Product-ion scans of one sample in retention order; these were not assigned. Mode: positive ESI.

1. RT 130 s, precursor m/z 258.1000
intense, > 50 %: 240.2365, 241.0347
moderate, 10–50 %: 98.8988, 114.0123, 174.1147, 186.0407, 215.2175
faint, ≤ 10 %: 100.0203, 111.0058, 126.0370, 143.1689, 171.0600, 180.1827, 198.2117, 199.1660, 213.0647, 229.9660, 243.1750

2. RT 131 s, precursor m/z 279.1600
intense, > 50 %: 196.9954, 200.9898, 204.9700, 215.0042, 246.9529, 260.9729
moderate, 10–50 %: 148.9270, 182.9601, 228.9465, 242.9647

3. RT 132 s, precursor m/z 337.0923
intense, > 50 %: 238.9992, 257.0090
moderate, 10–50 %: 93.9835, 109.1008, 177.0582, 192.9963, 241.0453, 249.1710, 275.0225, 312.2226, 318.9668, 319.1690

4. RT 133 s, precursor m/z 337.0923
intense, > 50 %: 319.1076
moderate, 10–50 %: 123.1130, 151.0701, 189.0841, 277.3080, 291.2070, 293.1871, 295.2546, 301.1910, 305.1614, 320.0060
faint, ≤ 10 %: 108.9831, 126.9620, 191.2067, 237.1558, 255.1430, 263.2300, 334.0942

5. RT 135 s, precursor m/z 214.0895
intense, > 50 %: 196.0773
moderate, 10–50 %: 168.0823, 197.1645
faint, ≤ 10 %: 110.0890, 113.9657, 118.9575, 138.0721, 153.0891, 158.1995, 170.1227, 171.1254, 171.8882, 179.1120, 181.9886, 186.0978

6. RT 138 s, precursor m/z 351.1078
intense, > 50 %: 333.1370
moderate, 10–50 %: 164.0468, 171.1317, 172.1196, 210.0913, 211.1376, 218.0479, 293.0869, 319.1395, 331.2677, 332.2505
faint, ≤ 10 %: 195.1408, 245.0359, 248.2619, 291.1616, 292.2668, 315.3197, 337.1574

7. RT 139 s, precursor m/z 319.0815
intense, > 50 %: 256.0969, 284.0917, 302.1024
moderate, 10–50 %: 188.0706, 274.1050, 301.1183
faint, ≤ 10 %: 106.0339, 118.8512, 126.9486, 166.0503, 178.9166, 180.2206, 191.0177, 199.1738, 204.2005, 214.0869, 270.7116, 308.1872

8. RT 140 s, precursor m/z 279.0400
intense, > 50 %: 197.0262, 201.0424, 205.0089, 215.0401, 261.0578
moderate, 10–50 %: 148.9467, 183.0241, 229.0026, 243.0526, 246.9948
faint, ≤ 10 %: 236.1853, 262.0065

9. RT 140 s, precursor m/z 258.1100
intense, > 50 %: 104.1069
faint, ≤ 10 %: 124.9999, 184.0736

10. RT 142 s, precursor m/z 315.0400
intense, > 50 %: 282.9458, 287.0766, 297.0633
faint, ≤ 10 %: 219.0871, 254.1649, 255.1243, 296.1898, 300.1027

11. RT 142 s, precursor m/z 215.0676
intense, > 50 %: 118.9854
moderate, 10–50 %: 83.0416, 96.9381, 100.9875
faint, ≤ 10 %: 164.9599, 182.9391, 197.0859

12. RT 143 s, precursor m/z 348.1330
intense, > 50 %: 88.0712
moderate, 10–50 %: 260.9823, 316.0332
faint, ≤ 10 %: 330.1385, 331.1521

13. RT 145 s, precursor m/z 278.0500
intense, > 50 %: 183.0420, 200.0402, 246.0012, 261.0280
moderate, 10–50 %: 91.1100, 97.8984, 111.0609, 158.9963, 164.1156, 229.0015, 241.7265

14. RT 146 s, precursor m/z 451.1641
intense, > 50 %: 395.0537
moderate, 10–50 %: 387.1286, 433.0756
faint, ≤ 10 %: 331.0964, 394.2663

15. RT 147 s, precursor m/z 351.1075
intense, > 50 %: 171.0809, 218.0359, 293.1473, 333.2854
moderate, 10–50 %: 172.1499, 191.0263, 210.0526, 211.1970, 219.1218, 263.0307, 305.1887, 309.0203, 331.0316, 332.2786
faint, ≤ 10 %: 189.1833, 261.1169, 262.0303, 315.0138

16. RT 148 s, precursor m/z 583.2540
intense, > 50 %: 297.1597
moderate, 10–50 %: 565.2585
faint, ≤ 10 %: 296.2238, 298.1004, 299.1273, 539.2860, 566.2875

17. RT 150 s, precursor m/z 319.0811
intense, > 50 %: 301.1585, 302.0996
moderate, 10–50 %: 123.0383, 133.0221, 150.1459, 191.0025, 195.0472, 199.8977, 205.1687, 213.1994, 237.2128, 241.2220, 259.2204, 261.0551, 276.9100, 283.0023, 284.1292, 287.0237

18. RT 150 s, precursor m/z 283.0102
intense, > 50 %: 89.0223, 132.9694, 177.0740
moderate, 10–50 %: 195.0659, 221.1731, 239.1541, 265.1713
faint, ≤ 10 %: 151.1291, 229.1482, 241.0691, 247.2647, 251.2457

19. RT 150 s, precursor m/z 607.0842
intense, > 50 %: 315.0369
faint, ≤ 10 %: 158.8354, 184.0731, 192.0198, 273.8292, 275.1147, 283.0071, 309.1207, 310.1224, 321.1178, 322.1277, 322.9962, 473.2538, 558.0476, 594.7762

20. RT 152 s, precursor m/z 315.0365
intense, > 50 %: 283.0301
moderate, 10–50 %: 297.2051
faint, ≤ 10 %: 218.9777, 255.1332, 284.1054, 287.1855

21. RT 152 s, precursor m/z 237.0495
intense, > 50 %: 205.0328
moderate, 10–50 %: 103.9855, 119.0057, 164.1711, 218.0609, 219.1696
faint, ≤ 10 %: 131.1475, 137.0682, 146.0099, 161.0938, 162.1660, 171.1123, 175.2249, 177.1808, 179.1932, 191.0647, 201.2112, 208.0508

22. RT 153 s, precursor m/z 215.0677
intense, > 50 %: 119.0000
moderate, 10–50 %: 101.0142, 164.9879
faint, ≤ 10 %: 96.9904, 137.0730, 183.0287, 197.1187

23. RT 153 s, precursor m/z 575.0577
intense, > 50 %: 283.0105, 315.0370
moderate, 10–50 %: 254.0925, 493.1126
faint, ≤ 10 %: 128.9533, 155.0232, 184.0714, 255.0952, 328.8342, 372.1154, 475.4546, 507.4824, 517.1155

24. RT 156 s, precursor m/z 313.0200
intense, > 50 %: 190.0021
moderate, 10–50 %: 191.0263, 226.9453, 231.0236, 295.1671
faint, ≤ 10 %: 123.1001, 146.0450, 181.0283, 183.1038, 195.1713, 239.1392, 253.1007, 255.0665, 267.1127, 269.0938, 271.1654, 281.1721, 294.3054

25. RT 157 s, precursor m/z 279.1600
intense, > 50 %: 205.0403, 261.0576
moderate, 10–50 %: 148.9516, 183.0141, 197.0213, 201.0245, 215.0624, 243.0728, 246.9903
faint, ≤ 10 %: 221.1993, 223.0992, 228.9006

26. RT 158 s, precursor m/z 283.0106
intense, > 50 %: 132.9579, 177.0848, 265.1367
moderate, 10–50 %: 89.0788, 195.1401, 197.0125, 209.0055, 221.1535, 247.1632, 251.0807, 266.0303
faint, ≤ 10 %: 201.0203, 212.0905, 213.1733, 219.1945, 225.2157, 237.1685, 239.0945

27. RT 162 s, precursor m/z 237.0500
intense, > 50 %: 205.0667
moderate, 10–50 %: 104.0549, 118.9812, 163.1300, 219.1067
faint, ≤ 10 %: 159.0511, 159.9956, 164.0371, 171.0990, 173.1496, 179.2008, 191.0666, 195.0449, 201.1548, 204.1620, 209.2130, 218.1467, 220.1065

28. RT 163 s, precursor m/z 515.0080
intense, > 50 %: 186.9955
moderate, 10–50 %: 104.9922, 268.9987
faint, ≤ 10 %: 268.9172

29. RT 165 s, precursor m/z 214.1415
intense, > 50 %: 182.1317, 196.1518, 197.0498
moderate, 10–50 %: 109.0559, 128.0773, 138.0092, 150.1270, 154.0237, 157.9444, 172.1766, 186.0715
faint, ≤ 10 %: 91.0784, 99.0217, 124.0189, 155.1151, 167.9727, 184.1385, 184.9730

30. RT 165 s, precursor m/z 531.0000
intense, > 50 %: 226.9879
moderate, 10–50 %: 104.9921, 144.9849, 186.9952, 241.0037, 268.9984, 285.1768
faint, ≤ 10 %: 128.9535, 203.1741, 308.9919

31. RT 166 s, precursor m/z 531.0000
intense, > 50 %: 472.9607, 486.8913
moderate, 10–50 %: 367.1143, 448.9874
faint, ≤ 10 %: 268.9743, 471.0818, 472.0722

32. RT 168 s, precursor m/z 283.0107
intense, > 50 %: 265.1165
moderate, 10–50 %: 89.0705, 122.9212, 133.0030, 149.1154, 169.1827, 177.1183, 195.0203, 201.1557, 208.1142, 209.0588, 223.1990, 225.1481, 239.0639, 247.2760, 251.1072, 266.0760
faint, ≤ 10 %: 197.1484

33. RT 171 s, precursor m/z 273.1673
intense, > 50 %: 241.0509, 255.1479, 256.1984
moderate, 10–50 %: 128.1724, 131.1746, 133.1076, 139.1346, 152.9538, 173.1319, 189.0745, 198.1013, 199.0776, 213.1024, 215.2218, 227.1298, 229.0733, 231.2340, 245.2641

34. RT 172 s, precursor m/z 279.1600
intense, > 50 %: 205.0115
moderate, 10–50 %: 148.9361, 261.0406
faint, ≤ 10 %: 182.9990, 201.0280, 247.0269

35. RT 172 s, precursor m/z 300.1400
intense, > 50 %: 241.0991, 282.0669, 283.1222
moderate, 10–50 %: 104.0886, 123.0084, 132.0327, 137.1404, 164.9665, 197.8521
faint, ≤ 10 %: 85.0385, 112.9982, 116.0966, 128.9210, 166.9545, 169.0265, 237.1163, 242.0499, 268.1227

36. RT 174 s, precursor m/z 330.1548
intense, > 50 %: 207.0834
moderate, 10–50 %: 169.1232, 186.1395, 269.7919, 271.1395, 295.1845, 298.2605, 312.1793, 313.1165
faint, ≤ 10 %: 164.9902, 229.2633, 244.9399, 253.1709, 267.1325, 268.2439, 272.1687, 284.1364, 311.0528

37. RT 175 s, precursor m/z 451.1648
intense, > 50 %: 395.0247
moderate, 10–50 %: 387.0872, 433.0782

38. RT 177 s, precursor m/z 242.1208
intense, > 50 %: 224.0718
moderate, 10–50 %: 182.1372, 196.1630, 200.2171, 210.0969, 225.2418
faint, ≤ 10 %: 81.0853, 110.0861, 128.0369, 140.0585, 178.1197, 181.1382, 184.1159, 198.0464, 199.1583, 209.2296, 214.2152

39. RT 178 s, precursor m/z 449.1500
intense, > 50 %: 393.0863
moderate, 10–50 %: 328.8337, 337.0236
faint, ≤ 10 %: 260.9925, 409.7870

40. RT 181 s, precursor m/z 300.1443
intense, > 50 %: 282.1507, 283.2095
moderate, 10–50 %: 168.1843, 200.1420, 228.0974, 240.1554, 258.2659, 259.1309, 265.1981
faint, ≤ 10 %: 114.0216, 156.1253, 184.1177, 203.1485, 238.0736, 241.1456, 242.2335, 268.1259, 272.8751

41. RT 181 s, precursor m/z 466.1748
intense, > 50 %: 393.0860
moderate, 10–50 %: 337.0237
faint, ≤ 10 %: 227.9258, 306.8517, 386.8178, 449.1467

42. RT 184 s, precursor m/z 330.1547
intense, > 50 %: 207.0554, 312.2645, 313.2212
moderate, 10–50 %: 186.0517, 295.2023, 298.2081
faint, ≤ 10 %: 145.1330, 187.0458, 213.1334, 256.1978, 267.1079, 268.2285, 270.2404, 272.2345, 285.0685, 297.2607, 302.3579, 311.3607

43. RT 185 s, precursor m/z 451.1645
intense, > 50 %: 387.2164, 395.0825, 433.1602
faint, ≤ 10 %: 331.2600

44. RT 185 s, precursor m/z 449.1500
intense, > 50 %: 393.0865
moderate, 10–50 %: 337.0238, 449.1469
faint, ≤ 10 %: 260.9925

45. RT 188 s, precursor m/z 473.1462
intense, > 50 %: 409.1263
moderate, 10–50 %: 373.1308, 410.1816, 417.0863, 441.1142, 455.2553
faint, ≤ 10 %: 102.0642, 267.1402, 311.2395, 327.1943, 333.1541, 371.1524, 385.0941, 413.1631, 427.2907, 437.3113, 454.4128, 456.1531

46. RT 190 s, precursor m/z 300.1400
intense, > 50 %: 241.0725, 268.2474, 283.3277
moderate, 10–50 %: 99.1047, 168.0173, 187.1196, 197.1990, 198.1423, 200.0871, 254.1468, 257.2033, 264.0653
faint, ≤ 10 %: 137.1666, 185.9604, 223.1938, 256.2283, 265.2867, 283.9362

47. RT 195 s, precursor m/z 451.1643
intense, > 50 %: 387.0887, 394.9938
moderate, 10–50 %: 433.0402
faint, ≤ 10 %: 331.1023

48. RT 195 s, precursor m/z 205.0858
intense, > 50 %: 205.0874
faint, ≤ 10 %: 104.0701, 133.0649, 138.9921, 145.1009, 149.1334, 159.1161, 163.0279, 163.0755, 163.1117, 176.9066, 177.0907, 177.1285, 178.9593, 187.0757, 187.1121, 187.1485

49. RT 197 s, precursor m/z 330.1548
intense, > 50 %: 207.0367
moderate, 10–50 %: 145.1875, 186.1315, 187.1405, 258.1223, 269.3246, 270.1954, 271.1110, 272.1113, 295.3240, 297.1936, 298.1479, 302.3219, 312.3157, 313.2435, 330.1563
faint, ≤ 10 %: 182.0578, 245.0352

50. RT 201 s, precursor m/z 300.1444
intense, > 50 %: 282.0492, 283.0993
moderate, 10–50 %: 159.1878, 168.1992, 169.0616, 193.1455, 199.1597, 208.1957, 236.1608, 240.2298, 268.2618, 272.3212
faint, ≤ 10 %: 99.1052, 135.9557, 156.1479, 184.1948, 242.0879, 259.0783

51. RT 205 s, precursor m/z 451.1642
intense, > 50 %: 387.1243, 395.0286, 433.1049
faint, ≤ 10 %: 331.0606

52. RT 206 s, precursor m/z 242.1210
intense, > 50 %: 242.1209
moderate, 10–50 %: 168.0577, 186.0683
faint, ≤ 10 %: 106.0649

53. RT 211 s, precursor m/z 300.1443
intense, > 50 %: 282.2236, 283.2867
moderate, 10–50 %: 86.1076, 166.1860, 171.1008, 240.0460, 241.1275, 258.2080, 265.2272, 268.3101
faint, ≤ 10 %: 165.0197, 201.1201, 211.2152, 213.8660, 238.1375, 239.1909, 247.2531, 255.1847

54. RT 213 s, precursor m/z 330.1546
intense, > 50 %: 330.1553
moderate, 10–50 %: 186.0581
faint, ≤ 10 %: 145.1043, 207.1241, 258.0974, 271.1903

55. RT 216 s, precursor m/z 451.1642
intense, > 50 %: 387.0975, 395.0003
moderate, 10–50 %: 433.0870
faint, ≤ 10 %: 331.1004

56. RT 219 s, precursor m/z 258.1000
intense, > 50 %: 226.1118, 240.1504, 241.0193
moderate, 10–50 %: 212.8510
faint, ≤ 10 %: 104.0965, 141.0554, 153.0609, 156.9372, 160.0402, 173.2203, 176.1897, 186.1423, 188.9313, 195.0610, 198.1634, 201.2485, 217.0567, 238.0821

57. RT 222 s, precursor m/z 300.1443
intense, > 50 %: 282.2952, 283.1397
moderate, 10–50 %: 239.2878, 240.9853, 254.1607, 259.1650, 268.2163
faint, ≤ 10 %: 110.0217, 114.1357, 125.0183, 171.1403, 180.9621, 204.2162, 207.1260, 212.1522, 226.1404, 246.2016, 264.0758

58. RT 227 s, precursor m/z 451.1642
intense, > 50 %: 395.0748
moderate, 10–50 %: 387.1710, 433.1238
faint, ≤ 10 %: 331.1135

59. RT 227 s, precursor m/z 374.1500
intense, > 50 %: 176.0820
moderate, 10–50 %: 177.0857
faint, ≤ 10 %: 148.0506

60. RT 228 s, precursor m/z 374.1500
intense, > 50 %: 176.0040
moderate, 10–50 %: 148.0697, 177.1024, 339.2112, 357.2146
faint, ≤ 10 %: 156.1142, 181.0221, 195.2443, 245.2684, 262.2159, 282.1484, 287.1747, 289.1760, 328.0733, 332.1356, 333.2442, 338.1687, 355.4392

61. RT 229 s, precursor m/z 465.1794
intense, > 50 %: 387.1309, 433.1118
moderate, 10–50 %: 409.0743
faint, ≤ 10 %: 331.0773, 377.0440

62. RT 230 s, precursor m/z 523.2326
intense, > 50 %: 465.1636
moderate, 10–50 %: 463.1845, 491.2699, 504.6892, 505.3619
faint, ≤ 10 %: 403.2800, 425.1100, 438.2631, 461.4323, 464.4161, 467.2093, 506.3690

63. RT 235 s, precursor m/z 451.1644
intense, > 50 %: 387.1754, 395.0844
moderate, 10–50 %: 433.1262
faint, ≤ 10 %: 331.1415, 394.4302

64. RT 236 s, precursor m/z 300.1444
intense, > 50 %: 283.1704
moderate, 10–50 %: 282.1297

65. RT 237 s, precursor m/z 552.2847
intense, > 50 %: 391.7949, 471.7616
moderate, 10–50 %: 184.0736, 433.1521, 465.1820, 489.7738
faint, ≤ 10 %: 95.9396, 95.9928, 104.1062, 201.2551, 256.0205, 331.1277, 342.8801, 387.1953

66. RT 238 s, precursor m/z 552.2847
intense, > 50 %: 465.1359
moderate, 10–50 %: 494.1334, 534.4199
faint, ≤ 10 %: 327.1513, 533.4308

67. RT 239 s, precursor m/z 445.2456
intense, > 50 %: 445.2447
moderate, 10–50 %: 284.8709, 300.1436, 341.0219, 343.1303, 364.8398, 427.3224
faint, ≤ 10 %: 102.1001, 125.1644, 260.7953, 260.8782, 308.7679, 356.1393, 385.9895

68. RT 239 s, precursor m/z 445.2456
intense, > 50 %: 427.3081, 429.1417
moderate, 10–50 %: 385.2252, 401.2459, 409.3661, 426.5128, 428.3284
faint, ≤ 10 %: 244.2539, 255.1287, 285.1794, 329.3146, 333.2037, 343.1468, 353.0990, 365.2783, 387.2175, 399.3613, 435.1230

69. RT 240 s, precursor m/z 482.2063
intense, > 50 %: 339.2532, 402.8344, 482.2100
moderate, 10–50 %: 95.0761, 99.0805, 128.9761, 164.9290, 179.1667, 277.7707, 284.3020

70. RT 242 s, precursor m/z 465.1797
intense, > 50 %: 387.1196, 409.0639, 433.0838
faint, ≤ 10 %: 331.0834

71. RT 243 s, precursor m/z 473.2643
intense, > 50 %: 409.1397, 455.3581
moderate, 10–50 %: 329.1083, 371.1475, 413.4897, 415.1840, 417.1166, 436.6664, 437.3815, 441.2197, 454.1851
faint, ≤ 10 %: 255.1233, 387.1754, 388.0081, 410.1333, 418.0797, 423.2580, 456.2882

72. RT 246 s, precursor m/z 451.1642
intense, > 50 %: 387.1199, 395.0674
moderate, 10–50 %: 433.1053
faint, ≤ 10 %: 331.1049, 394.2332, 434.1059

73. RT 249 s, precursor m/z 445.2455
intense, > 50 %: 427.3231, 429.0973
moderate, 10–50 %: 122.9809, 259.1791, 331.2393, 382.4235, 385.1060, 401.1848, 409.3275, 410.4305, 426.1516, 428.1695
faint, ≤ 10 %: 111.1161, 206.0522, 223.1971, 357.0713, 370.0994, 417.0820

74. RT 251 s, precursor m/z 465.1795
intense, > 50 %: 387.1293, 433.1100
moderate, 10–50 %: 409.0531
faint, ≤ 10 %: 331.1071

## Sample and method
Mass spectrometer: LTQ Velos ETD
Run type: pooled QC
Method: LC-MS/MS lipidomics positive mode
Project: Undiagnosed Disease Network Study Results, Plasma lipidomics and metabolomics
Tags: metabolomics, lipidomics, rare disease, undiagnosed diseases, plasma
